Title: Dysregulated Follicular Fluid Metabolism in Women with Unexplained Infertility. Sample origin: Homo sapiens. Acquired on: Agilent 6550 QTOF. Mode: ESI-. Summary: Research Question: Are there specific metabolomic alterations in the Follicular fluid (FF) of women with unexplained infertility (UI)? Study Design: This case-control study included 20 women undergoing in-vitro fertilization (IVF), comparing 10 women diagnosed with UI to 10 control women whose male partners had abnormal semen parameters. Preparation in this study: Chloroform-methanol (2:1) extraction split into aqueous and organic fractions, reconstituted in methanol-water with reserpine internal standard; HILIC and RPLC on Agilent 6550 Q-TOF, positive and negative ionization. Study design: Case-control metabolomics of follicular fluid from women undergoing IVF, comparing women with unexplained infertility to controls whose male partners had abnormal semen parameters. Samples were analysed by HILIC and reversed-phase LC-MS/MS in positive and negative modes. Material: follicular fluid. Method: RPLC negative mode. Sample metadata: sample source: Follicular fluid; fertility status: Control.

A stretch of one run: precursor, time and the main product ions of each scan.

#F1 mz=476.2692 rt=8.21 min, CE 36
152.9915:5 168.0378:8 196.0308:4 224.0635:9 253.2095:100 254.2121:22 255.2226:6 279.2257:49 280.2276:10

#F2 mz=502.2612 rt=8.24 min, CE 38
168.0329:3 224.0620:6 227.1955:100 228.1991:12 279.2279:4

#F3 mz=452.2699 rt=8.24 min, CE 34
152.9904:4 224.0668:6 227.1955:100 228.1647:4 228.1974:15 255.2256:4

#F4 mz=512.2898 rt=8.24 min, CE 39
168.0359:7 224.0632:9 227.1943:100 228.1996:18 241.2116:23

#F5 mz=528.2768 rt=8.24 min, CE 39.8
152.9899:4 168.0387:4 224.0630:8 253.2111:100 254.2148:18 255.2259:12

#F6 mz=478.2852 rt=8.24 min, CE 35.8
168.0397:10 224.0624:9 242.0706:4 253.2097:100 254.2149:26 255.2219:11

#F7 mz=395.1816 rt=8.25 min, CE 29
100.9553:5 135.0077:4 166.9884:4 181.9997:5 182.0212:20 202.9658:5 242.9765:5 244.9778:4 266.9668:4 267.9974:4 291.2683:5 309.9602:5 336.9834:4 357.9483:8 376.8858:5 376.9060:5 377.9749:4 395.1797:100

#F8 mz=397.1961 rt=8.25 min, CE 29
114.0216:4 170.1673:3 174.8880:3 180.9852:5 181.9980:3 182.0261:34 183.0179:3 257.0054:3 271.0287:4 273.0070:4 298.9879:3 326.9811:4 360.9496:5 360.9706:4 378.9487:3 378.9912:5 379.9745:4 397.1955:100

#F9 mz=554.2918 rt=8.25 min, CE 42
152.9922:3 224.0612:11 225.2177:4 271.2205:5 277.2126:4 279.2251:100 280.2285:23 281.2351:5

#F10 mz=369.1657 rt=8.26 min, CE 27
112.0374:4 118.8909:3 132.9846:4 156.9219:3 165.0720:2 179.0366:2 216.9653:2 222.9814:3 231.9355:3 249.9795:2 256.8522:3 290.9988:5 306.9398:3 313.1844:2 328.9791:3 330.9806:2 348.9906:3 369.1635:100

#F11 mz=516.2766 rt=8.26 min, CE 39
224.0603:5 241.2110:100 242.2145:19

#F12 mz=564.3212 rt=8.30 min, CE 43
152.9899:3 224.0368:3 224.0662:7 279.2257:100 280.2296:24

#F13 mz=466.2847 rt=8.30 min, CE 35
152.9914:6 168.0333:6 224.0618:9 225.2178:3 241.2102:100 242.1784:3 242.2153:23 331.2213:30 332.2237:6 340.9773:5 431.3054:4

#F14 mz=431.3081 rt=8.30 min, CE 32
129.0774:3 162.8345:3 313.2084:3 314.9821:3 331.2203:100 332.1639:6 332.2242:28 352.9868:3 431.3086:12

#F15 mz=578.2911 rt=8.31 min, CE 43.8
112.9824:10 152.9905:13 168.0387:13 197.8127:7 202.9905:10 204.9854:6 205.1908:11 224.0441:8 224.0647:23 225.0449:7 225.0663:9 227.1767:8 242.0700:12 257.2213:9 259.2371:11 303.2242:100 304.2303:26 345.9888:7

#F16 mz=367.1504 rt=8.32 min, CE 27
110.9784:10 196.0314:8 203.8309:8 216.9850:10 249.0165:8 257.0145:10 278.9788:11 287.1348:9 288.9650:8 307.2592:11 309.1650:9 310.1512:9 311.1576:9 327.9583:9 328.9761:12 330.9704:10 334.1259:9 367.1498:100

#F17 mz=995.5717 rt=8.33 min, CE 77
152.9900:5 168.0387:5 196.0331:10 224.0620:22 225.0551:3 227.1947:100 228.2001:21 241.2091:15 242.0723:6 253.2094:95 254.2147:20 255.2257:27 279.2260:36 280.2270:8 452.2682:5

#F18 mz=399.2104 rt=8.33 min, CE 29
160.8385:5 169.2141:7 182.0270:9 216.9816:5 240.9837:5 266.9672:7 268.9394:5 291.9912:4 296.9629:5 338.9855:5 340.9774:13 358.9789:4 361.9494:4 378.9708:10 380.9664:6 380.9866:6 382.9816:6 399.2094:100

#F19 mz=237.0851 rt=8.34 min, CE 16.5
106.9770:7 127.8663:3 130.9891:3 132.9798:5 136.1185:4 140.9746:4 152.0020:3 170.9846:4 177.0486:5 193.0542:3 198.9632:4 208.9779:3 216.9562:7 216.9878:4 218.0281:4 218.9786:5 219.8312:3 237.0842:100

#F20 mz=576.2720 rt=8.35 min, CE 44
152.9912:15 168.0322:16 205.1853:4 224.0618:39 231.2041:4 242.0720:9 257.2226:4 259.1980:4 259.2372:11 279.2104:4 288.9777:4 301.1805:4 301.2112:17 302.2127:5 303.2256:100 304.2284:19 332.9959:4 342.9750:4

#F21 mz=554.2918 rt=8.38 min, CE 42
152.9902:3 168.0377:4 224.0636:8 279.2268:100 280.2303:22

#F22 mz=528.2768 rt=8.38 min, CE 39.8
152.9916:4 168.0385:6 224.0635:7 242.0730:3 253.2104:100 254.2140:21 255.2261:49 256.2312:9

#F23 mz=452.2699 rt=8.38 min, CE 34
152.9909:4 224.0481:3 224.0627:5 227.1948:100 228.1995:23 255.2260:29 256.2160:3 256.2295:7

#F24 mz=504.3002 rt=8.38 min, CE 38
152.9899:6 168.0386:5 224.0624:12 227.1965:23 228.2007:7 279.2259:100 280.2285:23

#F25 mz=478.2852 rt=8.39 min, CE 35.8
168.0383:5 224.0571:12 253.2107:100 254.2143:18 255.2259:40 256.2266:9 281.2405:3

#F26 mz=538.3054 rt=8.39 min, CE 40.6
152.9920:6 168.0396:5 224.0374:4 224.0615:6 253.2105:100 254.2136:15 255.2261:49 256.2056:3 256.2304:10

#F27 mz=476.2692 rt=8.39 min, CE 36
140.0081:9 152.9901:7 168.0359:4 196.0304:13 224.0620:7 253.2099:93 254.2124:18 255.2229:14 279.2266:100 280.2283:12 281.2340:5

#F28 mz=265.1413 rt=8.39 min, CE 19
157.0031:3 158.8909:1 164.9778:2 178.9761:2 184.8747:1 185.8466:2 187.8599:1 197.9814:3 198.9777:3 203.0502:1 205.0147:1 206.9587:1 209.8620:1 211.8664:3 227.8679:4 248.9399:3 249.0054:3 265.1394:100

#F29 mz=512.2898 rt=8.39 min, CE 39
152.9859:4 168.0367:3 224.0604:11 227.1956:100 228.1996:19 241.2101:64 242.0785:5

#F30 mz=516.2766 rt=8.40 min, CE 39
168.0376:4 224.0629:10 241.2110:100 242.2137:15

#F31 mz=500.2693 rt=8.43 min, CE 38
140.0072:6 152.9899:9 168.0393:11 196.0313:9 224.0630:10 227.1951:100 228.1981:18 277.2135:4 279.2259:62 303.2253:13 304.2230:6

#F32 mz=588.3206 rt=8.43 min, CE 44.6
109.0972:9 152.9922:22 168.0291:14 191.1003:7 205.1551:9 205.1938:8 224.0624:30 242.0763:12 259.2271:15 260.2397:10 302.9811:9 303.1960:22 303.2267:100 304.2080:9 304.2309:50 305.2341:13 316.9514:8 400.9747:8

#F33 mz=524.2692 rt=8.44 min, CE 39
140.0057:6 152.9892:6 168.0370:9 196.0327:6 224.0622:11 241.2111:100 242.0725:5 242.2148:12 253.2099:63 303.2252:6 327.2256:3

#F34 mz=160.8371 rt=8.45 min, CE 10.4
110.9810:67 116.9211:33 160.8388:100

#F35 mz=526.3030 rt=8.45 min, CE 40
152.9901:6 168.0393:11 224.0639:17 241.2109:52 242.2136:7 253.2108:100 254.2144:17 255.2258:54 303.2266:7

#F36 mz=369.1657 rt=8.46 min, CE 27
116.9913:4 169.1371:4 178.9837:7 184.9931:4 192.9867:4 205.0001:4 233.9807:4 242.9759:5 244.9780:5 266.9812:4 290.9758:5 295.2226:4 308.9917:4 324.9991:4 328.9295:4 351.9762:5 352.9781:7 369.1644:100

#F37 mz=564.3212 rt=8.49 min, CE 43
168.0386:5 224.0613:5 279.2255:100 280.2295:23

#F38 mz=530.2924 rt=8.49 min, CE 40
224.0637:4 253.2115:7 255.2269:100 256.2309:17

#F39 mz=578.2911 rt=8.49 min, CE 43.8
117.0608:3 152.9890:12 168.0117:4 168.0381:19 194.0676:4 205.1945:5 224.0585:20 225.0673:12 226.9872:4 242.0430:5 242.0744:7 259.2350:20 285.2172:4 303.2240:100 304.2295:22 305.2359:6 374.9785:4 392.9752:4

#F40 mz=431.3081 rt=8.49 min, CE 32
326.0102:3 331.2203:100 332.2245:32 350.9814:3 394.9712:3 412.9760:3 431.3107:6

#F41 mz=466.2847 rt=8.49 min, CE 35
152.9900:5 168.0258:5 168.0390:3 224.0633:6 241.2113:100 242.2137:16 331.2182:35 332.2156:4 387.0004:3 431.3094:7

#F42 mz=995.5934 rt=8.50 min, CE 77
140.0065:6 152.9936:5 196.0316:18 214.0447:5 224.0639:6 227.1957:31 241.2130:11 253.2113:8 255.2259:57 256.2287:7 279.2260:100 280.2286:32 281.2419:5 303.1903:4 303.2279:12 304.2274:4

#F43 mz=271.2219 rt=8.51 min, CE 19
117.0077:5 142.9926:7 155.9813:6 166.9883:7 178.9761:7 204.9563:5 204.9831:14 212.9880:5 221.1859:6 221.9738:7 223.1945:6 225.2176:100 226.1899:10 226.2174:41 234.9943:10 252.9818:7 254.9583:8 271.2207:91

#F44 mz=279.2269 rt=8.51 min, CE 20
104.9901:8 118.9904:12 159.0396:6 166.9929:6 188.0340:7 190.9856:15 198.9788:9 200.9865:6 203.9683:6 207.1641:6 212.9840:7 230.9972:9 240.9868:33 258.9549:5 259.0161:8 260.9541:10 262.9872:6 279.2248:100

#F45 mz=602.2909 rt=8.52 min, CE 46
135.1174:30 152.9893:43 160.8368:24 168.0390:100 168.9867:21 170.9986:18 224.0553:72 229.1809:20 246.9719:25 265.1220:18 283.2364:47 284.2369:19 300.9861:24 327.2238:46 328.2294:18 340.9740:21 366.9911:18 416.9705:28

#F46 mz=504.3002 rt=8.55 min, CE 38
152.9914:7 168.0380:7 224.0623:10 279.2260:100 280.2293:15

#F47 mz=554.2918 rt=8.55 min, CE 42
168.0385:4 224.0646:10 279.2274:100 280.2294:15

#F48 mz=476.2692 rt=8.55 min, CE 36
140.0079:7 152.9920:4 168.0378:9 196.0340:11 224.0634:8 253.2105:30 254.2151:9 255.2262:100 279.1759:3 279.2268:80 280.2296:20 281.2301:4

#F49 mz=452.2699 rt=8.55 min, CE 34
140.0053:4 196.0317:5 227.1790:3 227.1963:14 255.2268:100 256.2315:21

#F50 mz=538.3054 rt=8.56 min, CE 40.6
152.9915:4 168.0382:3 224.0634:7 253.2118:10 255.2272:100 256.2305:18

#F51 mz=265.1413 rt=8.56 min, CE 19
109.0229:5 112.9679:1 140.9707:3 143.9699:4 169.0017:3 177.0193:4 179.9930:3 185.8703:1 190.9786:2 204.9897:1 216.9599:3 216.9819:14 218.9648:5 222.0364:6 234.9724:2 245.0214:3 246.9769:6 265.1410:100

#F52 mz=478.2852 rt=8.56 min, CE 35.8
224.0637:5 253.2106:11 255.2270:100 256.2297:20

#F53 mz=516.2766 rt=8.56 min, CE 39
168.0365:5 224.0643:7 241.2109:100 242.2137:15

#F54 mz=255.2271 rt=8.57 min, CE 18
104.9940:4 108.9870:3 121.0043:3 130.0013:2 142.9994:2 154.9868:5 166.8497:2 178.9761:2 191.0038:3 192.9866:2 199.0313:2 201.8282:5 211.1983:8 212.1962:2 234.9926:2 236.9924:4 238.9872:3 255.2272:100

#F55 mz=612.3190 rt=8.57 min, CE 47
109.0983:24 144.9849:17 152.9914:51 168.0380:44 224.0643:58 225.0669:12 242.0636:14 246.9830:16 255.2262:100 256.2326:17 270.9767:17 280.9703:16 314.9826:16 322.9824:12 327.2299:21 370.9869:28 380.9771:13 390.9823:13

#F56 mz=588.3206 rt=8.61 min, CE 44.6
107.0843:7 151.1443:7 152.9897:8 168.0098:8 168.0393:23 224.0336:10 224.0605:31 231.2049:8 242.0718:6 259.2071:6 259.2394:20 260.2385:7 303.2253:100 303.9825:8 304.2296:26 305.2050:6 366.9623:6 432.9732:7

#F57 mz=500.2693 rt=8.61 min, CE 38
140.0067:8 152.9913:7 168.0387:11 196.0329:12 214.0426:4 224.0622:11 227.1950:11 259.2363:3 279.2256:100 303.2233:16 304.2288:6

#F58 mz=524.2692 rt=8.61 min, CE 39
121.0996:6 140.0082:10 152.9884:11 168.0353:5 196.0327:24 203.1786:4 214.0426:8 219.2121:4 224.0623:18 241.2100:100 242.0730:7 242.2160:17 253.1766:8 253.2115:39 283.2349:5 303.2260:19 327.2249:5 350.9760:5

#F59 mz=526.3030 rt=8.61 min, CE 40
168.0381:4 224.0636:8 241.2117:12 253.2098:12 255.2270:100 303.2253:3

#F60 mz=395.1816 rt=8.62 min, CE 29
108.9859:10 114.0175:9 123.0798:9 125.8659:9 126.0889:8 181.0210:9 182.0257:85 278.9840:13 280.9832:9 290.9796:9 306.9671:11 314.9829:9 325.2061:10 326.9852:13 328.9775:13 356.9833:11 367.2545:11 395.1795:100
